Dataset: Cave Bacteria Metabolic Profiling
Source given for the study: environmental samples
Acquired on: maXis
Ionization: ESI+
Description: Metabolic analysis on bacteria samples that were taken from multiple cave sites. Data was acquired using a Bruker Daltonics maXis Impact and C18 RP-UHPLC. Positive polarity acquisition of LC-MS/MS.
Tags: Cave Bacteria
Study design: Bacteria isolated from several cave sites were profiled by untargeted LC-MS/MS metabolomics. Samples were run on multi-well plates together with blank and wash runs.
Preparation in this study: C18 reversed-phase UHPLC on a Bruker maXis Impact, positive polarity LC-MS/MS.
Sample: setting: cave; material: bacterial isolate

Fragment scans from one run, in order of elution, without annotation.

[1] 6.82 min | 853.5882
191.021:7
229.162:7
244.171:7
245.138:6
326.276:7
362.957:7
396.874:7
452.181:7
493.065:7
510.951:7
520.276:16
521.193:6
541.257:11
542.271:6
589.091:6
620.948:7
851.448:6
853.589:100

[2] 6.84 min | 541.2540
70.040:9
87.043:10
130.112:10
133.088:9
140.928:8
189.084:10
198.976:86
214.994:9
311.194:16
318.995:9
332.118:9
449.207:100
449.270:12
450.205:39
481.270:10
523.279:12
539.269:26
541.257:41

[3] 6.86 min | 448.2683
141.055:8
143.093:9
149.010:9
163.117:8
170.998:8
171.151:8
178.133:9
192.075:8
199.091:9
235.161:8
237.024:8
276.124:14
336.143:15
341.247:8
378.259:8
388.244:25
389.243:19
448.264:100

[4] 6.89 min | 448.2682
135.049:11
165.084:12
179.018:12
224.101:12
235.072:11
235.899:12
236.128:26
240.088:10
276.122:31
276.150:11
277.129:11
310.087:12
327.183:14
333.191:13
336.146:18
388.244:20
421.142:12
448.267:100

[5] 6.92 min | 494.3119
109.101:19
160.074:23
173.133:25
215.064:37
217.125:21
234.146:35
235.135:21
245.155:19
258.152:27
276.162:52
304.153:26
322.165:99
323.170:29
325.275:100
336.173:31
353.307:49
354.312:26
494.310:52

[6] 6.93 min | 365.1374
97.990:9
105.008:13
105.033:8
106.038:13
112.086:13
158.969:9
163.136:9
164.997:10
190.121:10
205.119:9
237.112:11
253.208:9
281.181:9
294.112:9
303.130:11
343.154:9
363.241:19
365.137:100

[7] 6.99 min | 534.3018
79.057:7
131.171:6
158.078:7
172.096:7
195.004:100
196.008:14
302.138:7
312.107:5
339.292:40
340.294:11
362.160:28
388.253:6
405.206:6
422.179:8
461.200:6
474.282:14
475.283:12
534.302:28

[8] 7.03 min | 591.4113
120.085:10
140.066:8
148.082:8
159.117:9
169.121:9
177.161:9
200.111:9
226.156:9
249.160:9
318.066:10
325.172:8
327.190:12
331.137:9
365.129:17
366.144:12
444.776:9
468.287:9
591.412:100

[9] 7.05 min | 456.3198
84.083:36
84.909:36
136.940:42
172.098:66
202.116:38
205.017:35
205.090:43
212.104:36
240.082:54
313.198:64
331.209:47
343.223:41
387.233:45
389.252:56
390.247:35
445.273:35
447.295:100
448.295:55

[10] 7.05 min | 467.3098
97.105:7
97.989:6
98.991:7
111.079:6
139.944:6
155.009:6
172.105:11
177.092:7
192.035:6
199.021:6
220.113:6
253.170:6
256.161:6
277.067:6
281.168:6
325.271:12
447.296:6
467.310:100

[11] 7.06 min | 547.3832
119.089:10
120.043:9
149.100:9
158.082:9
172.094:13
216.928:9
237.113:9
239.134:9
277.219:10
313.218:12
320.268:9
332.184:10
333.145:16
347.023:10
365.089:9
388.092:10
475.216:13
547.386:100

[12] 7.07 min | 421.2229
96.923:10
103.060:8
127.103:10
152.083:8
157.095:11
159.115:9
179.108:9
225.067:8
258.100:9
264.180:8
271.097:8
277.225:8
295.212:8
349.202:14
357.175:8
362.233:13
373.205:8
421.222:100

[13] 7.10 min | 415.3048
79.055:3
107.089:3
110.063:4
128.969:3
165.033:3
198.075:3
229.122:6
251.140:5
261.100:3
295.151:3
295.181:3
296.093:3
297.278:4
317.039:3
345.170:3
362.658:3
364.432:3
415.304:100

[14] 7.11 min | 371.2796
95.085:4
121.100:4
137.068:4
139.842:4
140.075:6
151.933:4
158.038:5
172.953:5
185.017:4
202.972:5
218.104:4
223.123:4
238.916:4
265.098:4
283.276:4
288.167:4
369.295:5
371.277:100

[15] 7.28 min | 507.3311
110.884:2
125.100:2
142.064:4
156.075:4
158.083:2
186.086:4
188.947:2
195.002:2
200.103:3
215.131:2
243.187:2
245.113:2
301.140:3
321.186:3
339.287:6
421.220:4
422.226:3
507.332:100

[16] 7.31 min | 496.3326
87.045:3
98.983:4
99.044:3
114.056:3
144.055:3
158.083:3
165.130:3
172.091:4
186.110:4
216.074:3
301.138:5
389.252:5
437.237:4
488.991:3
492.492:3
493.279:3
493.838:3
496.330:100

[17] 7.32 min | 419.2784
116.041:4
129.103:4
142.065:7
158.083:4
162.153:4
171.006:5
173.102:4
224.139:4
232.134:4
245.153:5
281.141:5
284.980:4
293.136:9
294.136:4
303.115:4
313.946:4
340.070:4
419.277:100

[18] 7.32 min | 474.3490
78.047:21
87.046:18
93.963:20
99.083:18
112.983:18
115.078:23
130.087:19
137.068:19
157.120:30
161.104:20
185.057:19
304.146:23
333.188:19
362.156:28
417.277:24
421.002:19
471.804:20
474.347:100

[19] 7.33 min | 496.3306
155.011:2
155.093:2
165.097:2
172.094:5
193.125:3
255.155:3
276.161:3
322.161:7
331.210:4
381.145:3
390.262:2
437.260:3
438.235:4
447.308:4
448.304:3
453.201:2
494.306:3
496.330:100

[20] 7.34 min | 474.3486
81.072:12
99.081:19
105.072:12
108.086:12
120.972:14
135.079:13
157.124:11
182.079:13
223.084:11
226.009:12
233.175:22
234.146:16
277.215:11
304.155:27
331.179:11
367.265:12
416.276:35
474.350:100

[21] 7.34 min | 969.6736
131.030:3
189.054:3
200.955:4
226.946:3
246.119:3
345.251:3
351.022:4
458.306:3
467.208:3
468.520:3
474.100:5
573.287:3
578.377:3
641.171:3
644.306:3
765.983:3
944.038:4
969.674:100

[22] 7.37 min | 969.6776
115.078:5
128.066:6
143.091:5
187.146:5
199.145:5
226.952:6
227.092:5
321.144:6
345.181:5
351.186:5
360.198:5
371.181:5
507.077:5
623.229:5
668.475:5
689.326:5
928.358:6
969.675:100

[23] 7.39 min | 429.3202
95.088:8
101.060:8
107.092:7
113.063:7
133.108:7
139.120:7
172.098:12
192.141:6
195.067:7
211.112:7
253.081:6
254.129:7
311.296:22
312.297:10
325.321:8
355.193:12
371.189:7
429.318:100

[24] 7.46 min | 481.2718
107.050:7
131.048:8
140.075:9
155.091:7
172.099:14
176.152:14
221.153:7
328.157:7
339.217:8
345.239:9
383.092:8
419.177:7
421.210:8
422.279:7
439.190:8
468.826:8
479.252:12
481.265:100

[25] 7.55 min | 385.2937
124.940:4
127.044:4
150.084:5
155.002:4
159.117:5
181.053:5
189.027:5
195.095:5
198.069:4
206.968:4
253.059:4
271.152:4
297.178:5
306.297:4
322.049:4
327.226:5
383.222:7
385.293:100

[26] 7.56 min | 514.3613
117.092:42
157.121:25
172.108:21
215.130:22
297.243:59
313.199:35
331.210:56
371.237:25
387.233:34
389.250:100
390.254:30
429.309:22
445.281:21
447.294:75
448.296:42
503.319:22
505.339:62
506.340:30

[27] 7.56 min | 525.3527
115.037:2
121.102:2
133.091:2
138.128:2
144.851:2
172.101:3
203.117:2
297.244:3
301.136:2
315.194:2
331.215:3
375.061:2
389.254:4
424.308:2
447.294:3
505.343:2
522.601:2
525.352:100

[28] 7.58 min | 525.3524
117.093:1
135.121:1
172.097:2
194.075:1
198.024:1
202.028:2
203.111:1
282.175:2
297.235:2
301.145:2
309.678:1
331.209:2
373.228:2
389.255:2
447.289:3
493.326:1
505.340:2
525.352:100

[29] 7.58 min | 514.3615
115.075:19
117.093:28
175.133:14
255.158:15
313.199:69
314.201:20
327.243:15
331.211:35
371.245:40
389.252:100
390.256:36
445.282:23
446.285:17
447.295:78
448.297:25
487.315:31
503.316:35
505.336:68

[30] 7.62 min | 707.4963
144.937:6
164.931:5
172.099:8
193.121:5
217.831:5
227.860:5
237.134:5
273.166:6
278.153:5
315.185:5
369.214:5
373.966:5
407.029:5
419.218:9
437.138:6
583.288:5
704.361:5
707.497:100
